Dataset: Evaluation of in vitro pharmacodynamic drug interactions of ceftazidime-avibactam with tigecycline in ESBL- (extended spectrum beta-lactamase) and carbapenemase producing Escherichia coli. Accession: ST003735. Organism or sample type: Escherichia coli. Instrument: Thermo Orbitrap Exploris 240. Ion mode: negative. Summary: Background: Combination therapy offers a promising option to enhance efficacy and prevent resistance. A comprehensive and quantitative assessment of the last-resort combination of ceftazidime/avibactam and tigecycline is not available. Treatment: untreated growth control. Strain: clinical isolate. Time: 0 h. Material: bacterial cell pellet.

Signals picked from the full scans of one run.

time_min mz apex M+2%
3.66 131.037 2.0e5 -
3.66 118.041 1.9e5 -
3.66 159.068 1.7e5 -
3.66 130.041 1.7e5 -
3.66 163.063 1.5e5 -
3.66 148.052 1.3e5 -
3.66 136.052 1.3e5 -
3.66 105.046 1.1e5 -
3.66 700.486 1.1e5 -
3.68 185.013 1.1e6 4
3.68 352.036 4.8e5 -
3.68 337.046 1.6e5 -
3.71 107.036 5.0e5 -
3.71 145.052 3.6e5 -
3.71 107.045 2.9e5 -
3.71 133.052 2.0e5 -
3.71 157.052 2.0e5 -
3.71 65.999 1.8e5 -
3.71 82.030 1.5e5 -
3.71 148.052 1.4e5 -
3.71 95.025 1.1e5 -
3.72 171.068 3.1e5 -
3.72 213.090 1.6e5 -
3.72 225.090 1.2e5 -
3.72 178.569 1.1e5 -
3.72 151.022 1.1e5 -
3.72 172.063 1.1e5 -
3.73 61.018 2.1e6 -
3.73 151.022 1.4e5 -
3.73 383.193 1.1e5 -
3.74 241.120 2.3e6 -
3.74 250.952 2.7e5 -
3.74 179.035 2.5e5 -
3.75 304.115 3.1e5 -
3.75 65.999 1.2e5 -
3.77 61.018 2.1e6 -
3.78 61.018 2.1e6 -
3.78 248.925 1.8e5 -
3.79 65.015 8.8e5 -
3.79 109.041 4.6e5 -
3.79 107.036 4.5e5 -
3.79 107.045 3.1e5 -
3.79 108.020 2.7e5 -
3.79 145.052 2.7e5 -
3.79 152.023 2.4e5 -
3.79 92.025 1.7e5 -
3.79 130.041 1.7e5 -
3.79 133.052 1.6e5 -
3.79 131.036 1.3e5 -
3.79 159.068 1.2e5 -
3.79 364.982 1.2e5 51
3.80 61.018 2.1e6 -
3.80 73.030 1.2e6 -
3.80 341.016 2.8e5 -
3.80 124.052 2.6e5 -
3.80 132.057 2.3e5 -
3.80 171.068 2.2e5 -
3.80 120.057 1.4e5 -
3.80 118.041 1.2e5 -
3.80 250.923 1.2e5 -
3.80 123.057 1.1e5 -
3.81 325.042 6.2e5 -
3.81 178.569 1.4e5 -
3.82 214.022 4.4e5 -
3.82 158.939 1.1e5 -
3.84 61.018 2.1e6 -
3.84 65.015 8.8e5 -
3.84 131.036 1.2e5 -
3.84 133.052 1.2e5 -
3.86 186.114 3.8e5 -
3.86 236.004 2.3e5 -
3.87 178.569 1.5e5 -
3.90 61.018 2.2e6 -
3.90 136.863 1.3e5 -
3.91 178.067 8.6e5 -
3.91 132.868 4.9e5 -
3.92 348.160 1.2e5 -
3.95 61.018 2.0e6 -
3.96 109.041 5.9e5 -
3.96 137.105 2.9e5 -
3.96 92.026 2.3e5 -
3.96 133.052 1.8e5 -
3.96 134.036 1.1e5 -
3.97 65.015 1.1e6 -
3.98 167.837 1.2e5 -
3.99 107.036 4.8e5 -
3.99 91.030 4.4e5 -
3.99 145.052 3.7e5 -
3.99 132.057 3.3e5 -
3.99 130.041 2.4e5 -
3.99 118.041 2.0e5 -
3.99 120.057 2.0e5 -
3.99 131.037 1.8e5 -
3.99 186.079 1.7e5 -
3.99 82.030 1.6e5 -
3.99 123.057 1.5e5 -
3.99 159.068 1.5e5 -
3.99 148.052 1.5e5 -
3.99 121.052 1.2e5 -
3.99 105.046 1.2e5 -
3.99 122.036 1.2e5 -
3.99 136.052 1.1e5 -
4.00 61.018 2.0e6 -
4.00 339.167 1.2e5 -
4.02 116.929 2.8e5 -
4.02 136.863 1.3e5 -
4.03 60.017 2.4e6 -
4.03 326.209 1.6e5 -
4.05 87.009 4.1e5 -
4.06 141.017 1.1e6 -
4.07 316.188 1.3e5 -
4.09 259.130 1.8e5 -
4.10 198.008 1.6e5 -
4.12 83.025 9.4e5 -
4.12 107.036 2.7e5 -
4.12 227.104 2.2e5 -
4.12 145.052 2.1e5 -
4.12 132.057 1.7e5 -
4.12 130.041 1.3e5 -
4.13 141.017 1.1e6 -
4.14 178.569 1.7e5 -
4.15 61.018 2.0e6 -
4.15 87.009 5.5e5 -
4.15 309.102 2.3e5 -
4.16 83.025 7.0e5 -
4.16 283.069 2.8e5 -
4.16 244.032 1.9e5 -
4.17 178.067 1.3e6 -
4.17 208.029 1.3e5 -
4.18 194.997 1.9e6 1
4.19 236.953 1.1e5 -
4.21 194.906 3.2e5 -
4.21 251.059 1.6e5 -
4.22 61.018 2.1e6 -
4.22 178.067 1.4e6 -
4.22 141.017 1.2e6 -
4.23 179.065 1.4e5 -
4.23 358.145 1.3e5 -
4.24 132.868 5.1e5 -
4.27 357.142 7.8e5 -
4.27 83.025 6.9e5 -
4.28 178.569 2.1e5 -
4.31 61.018 2.1e6 -
4.31 222.008 1.9e6 4
4.31 83.025 1.0e6 -
4.31 65.015 7.4e5 -
4.31 145.052 2.3e5 -
4.31 133.052 1.1e5 -
4.31 65.999 1.1e5 -
4.32 107.036 2.6e5 -
4.32 124.052 2.2e5 -
4.32 132.057 2.1e5 -
4.32 92.025 1.4e5 -
4.32 163.063 1.3e5 -
4.32 169.089 1.2e5 -
4.33 61.018 2.0e6 -
4.33 171.068 2.6e5 -
4.33 186.079 1.8e5 -
4.33 157.052 1.6e5 -
4.33 213.089 1.3e5 -
4.33 159.068 1.2e5 -
4.33 194.974 1.1e5 -
4.33 198.079 1.1e5 -
4.34 295.140 1.4e5 -
4.37 141.017 1.1e6 -
4.37 217.018 1.4e5 -
4.38 132.868 4.3e5 -
4.40 179.038 1.1e5 -
4.40 164.003 1.1e5 -
4.41 166.018 1.4e5 -
4.43 61.018 1.9e6 -
4.44 65.015 8.2e5 -
4.44 109.041 4.4e5 -
4.44 107.036 3.5e5 -
4.44 145.052 2.7e5 -
4.44 132.057 2.6e5 -
4.44 107.045 2.4e5 -
4.44 171.068 1.8e5 -
4.44 130.041 1.6e5 -
4.44 92.026 1.6e5 -
4.44 157.052 1.5e5 -
4.44 120.057 1.5e5 -
4.44 133.052 1.4e5 -
4.44 163.063 1.4e5 -
4.44 131.036 1.3e5 -
4.44 186.079 1.3e5 -
4.44 159.068 1.2e5 -
4.44 118.041 1.2e5 -
4.44 148.052 1.2e5 -
4.47 156.991 3.4e5 -
4.47 179.038 1.1e5 -
4.49 164.072 5.8e5 -
4.50 61.018 2.0e6 -
4.50 146.966 7.4e5 -
4.51 141.017 1.2e6 -
4.51 65.015 6.7e5 -
4.53 132.868 4.9e5 -
4.54 146.966 8.3e5 -
4.54 241.120 2.7e5 -
4.55 261.125 6.2e5 -
4.55 65.015 4.8e5 -
4.55 169.089 1.8e5 -
4.58 60.017 2.4e6 -
4.58 259.076 2.5e5 7
4.59 146.966 8.9e5 -
4.62 170.833 5.4e5 -
4.65 137.105 1.9e6 -
4.66 106.041 5.6e5 -
4.66 179.038 1.1e5 -
4.67 141.017 1.3e6 -
4.67 130.088 7.9e5 -
4.68 146.966 1.2e6 -
4.72 137.105 2.2e6 -
4.72 172.830 2.6e5 -
4.72 180.924 1.8e5 -
4.72 174.829 1.1e5 -
4.73 132.868 6.6e5 -
4.74 106.041 1.3e6 -
4.75 182.013 1.1e5 -
4.78 115.040 2.9e5 -
4.79 146.966 1.6e6 -
4.79 130.087 8.3e5 -
4.79 83.025 6.2e5 -
4.79 170.095 1.7e5 -
4.80 73.030 9.1e5 -
4.83 141.017 1.4e6 -
4.85 170.087 1.5e5 -
4.87 61.018 2.2e6 -
4.87 132.868 9.2e5 -
4.87 150.042 5.6e5 -
4.87 136.863 2.2e5 -
4.88 279.029 1.6e5 -
4.88 61.988 1.5e5 -
4.88 241.120 1.3e5 -
4.89 141.017 1.4e6 -
4.89 170.087 1.9e5 -
4.89 170.061 1.5e5 -
4.90 73.030 8.3e5 -
4.90 170.122 2.1e5 -
4.90 268.178 1.4e5 -
4.92 132.868 8.1e5 -
4.93 106.041 1.5e6 -
4.93 172.096 2.1e5 -
4.93 170.062 2.0e5 -
4.93 346.054 1.2e5 -
4.93 124.052 1.2e5 -
4.93 145.052 1.1e5 -
4.95 252.095 6.5e5 -
4.95 363.174 5.7e5 -
4.95 268.069 2.7e5 -
4.95 346.027 1.6e5 -
4.95 228.051 1.2e5 -
4.95 373.127 1.1e5 -
4.96 61.018 2.2e6 -
4.96 169.089 1.7e6 -
4.96 141.017 1.4e6 -
4.96 376.154 2.4e5 -
4.96 357.153 1.7e5 -
4.96 171.089 1.6e5 -
4.96 355.188 1.2e5 -
4.96 251.114 1.2e5 -
4.96 60.017 1.1e5 -
4.97 153.065 1.4e6 -
4.97 305.956 3.8e5 49
4.97 379.147 3.3e5 10
4.97 303.959 3.2e5 -
4.97 136.863 2.0e5 -
4.97 312.104 1.5e5 15
4.98 255.070 4.8e5 -
4.98 344.058 2.1e5 -
4.98 337.089 1.8e5 -
4.99 106.041 1.3e6 -
4.99 227.104 8.3e5 -
4.99 65.015 5.4e5 -
4.99 356.172 3.6e5 -
4.99 170.088 3.2e5 -
4.99 290.100 2.2e5 -
5.00 170.121 1.2e5 -
5.01 73.030 8.4e5 -
5.06 267.233 2.1e5 -
5.07 141.017 1.5e6 -
5.08 140.986 8.0e5 5
5.08 170.833 6.5e5 -
5.08 330.186 1.3e5 -
5.11 141.017 1.5e6 -
5.14 61.018 2.1e6 -
5.14 132.868 6.5e5 -
5.16 243.062 4.3e5 -
5.19 65.015 3.1e5 -
5.19 137.126 1.2e5 -
5.20 136.101 8.0e5 -
5.20 281.249 4.7e5 -
5.21 61.018 2.0e6 -
5.21 297.198 3.0e5 -
5.22 212.091 3.1e5 -
5.22 290.181 2.4e5 -
5.22 343.166 2.1e5 -
5.22 235.954 1.4e5 -
5.22 306.155 1.2e5 -
5.23 219.108 8.6e5 -
5.23 235.082 2.7e5 -
5.23 222.082 2.2e5 -
5.23 179.038 1.2e5 -
5.24 170.833 1.1e6 -
5.24 279.116 2.2e5 18
5.24 313.173 1.4e5 -
5.24 228.065 1.1e5 -
5.25 136.101 8.5e5 -
5.25 89.025 2.9e5 -
5.25 164.058 1.7e5 -
5.27 61.018 2.2e6 -
5.27 182.013 3.8e5 5
5.27 106.041 3.0e5 -
5.27 137.109 1.2e5 -
5.30 61.018 2.0e6 -
5.33 73.030 6.5e5 -
5.37 156.991 4.2e5 -
5.38 61.018 2.1e6 -
5.39 170.833 1.5e6 -
5.40 61.018 2.0e6 -
5.40 106.041 2.3e5 -
5.41 180.924 2.0e5 -
5.42 141.017 1.6e6 -
5.42 209.949 1.4e5 -
5.43 197.852 1.7e6 -
5.43 65.015 2.6e5 -
5.43 176.826 1.2e5 -
5.44 199.849 4.5e5 61
5.45 170.833 1.8e6 -
5.45 195.855 1.5e6 -
5.45 168.836 1.1e6 -
5.45 172.830 7.7e5 44
5.45 132.868 7.2e5 -
5.45 94.981 4.5e5 -
5.45 199.851 2.5e5 -
5.45 172.832 1.9e5 -
5.46 222.874 1.3e5 -
5.46 198.853 1.1e5 -
5.47 337.089 3.5e5 -
5.47 224.871 1.3e5 -
5.49 170.833 1.6e6 -
5.49 156.991 4.6e5 -
5.50 61.018 2.1e6 -
5.50 274.093 5.0e5 -
5.51 235.003 1.5e5 -
5.54 146.966 2.2e6 -
5.54 106.041 1.3e6 -
5.54 227.140 8.2e5 -
5.54 65.015 4.5e5 -
5.54 91.030 1.2e5 -
5.57 130.088 2.0e6 -
5.58 61.018 2.1e6 -
5.59 136.863 1.6e5 -
5.62 61.018 2.1e6 -
5.62 141.017 1.5e6 -
5.62 179.038 1.1e5 -
5.65 270.972 1.5e5 -
5.66 136.101 6.6e5 -
5.66 137.083 1.1e5 -
5.67 111.020 2.8e5 -
5.67 155.010 2.3e5 -
5.68 219.108 7.4e5 -
5.68 235.082 2.8e5 -
5.68 222.082 2.5e5 -
5.68 297.198 2.0e5 -
5.68 272.969 1.9e5 -
5.68 343.166 1.6e5 -
5.69 136.863 2.0e5 -
5.69 136.108 1.3e5 -
5.69 179.038 1.1e5 -
5.70 136.101 7.1e5 -
5.70 313.173 1.2e5 -
5.71 279.116 2.4e5 14
5.72 61.018 2.0e6 -
5.73 61.018 2.0e6 -
5.73 170.833 1.5e6 -
5.73 73.030 5.6e5 -
5.74 141.017 1.7e6 -
5.76 61.018 2.1e6 -
5.76 156.991 5.2e5 -
5.79 106.041 1.9e5 -
5.81 61.018 1.9e6 -
5.82 225.088 1.1e5 -
5.83 296.074 3.3e5 -
5.83 136.863 2.2e5 -
5.83 269.055 1.1e5 -
5.84 200.006 1.3e5 -
5.86 61.018 2.0e6 -
5.86 141.017 1.7e6 -
5.86 156.991 5.2e5 -
5.86 180.924 3.6e5 -
5.86 182.922 1.3e5 -
5.87 132.868 8.5e5 -
5.89 223.799 2.3e5 -
5.89 233.078 1.6e5 8
5.90 61.018 2.0e6 -
5.90 73.030 5.0e5 -
5.90 221.801 2.1e5 -
5.93 170.997 3.4e5 -
5.95 102.056 2.1e5 -
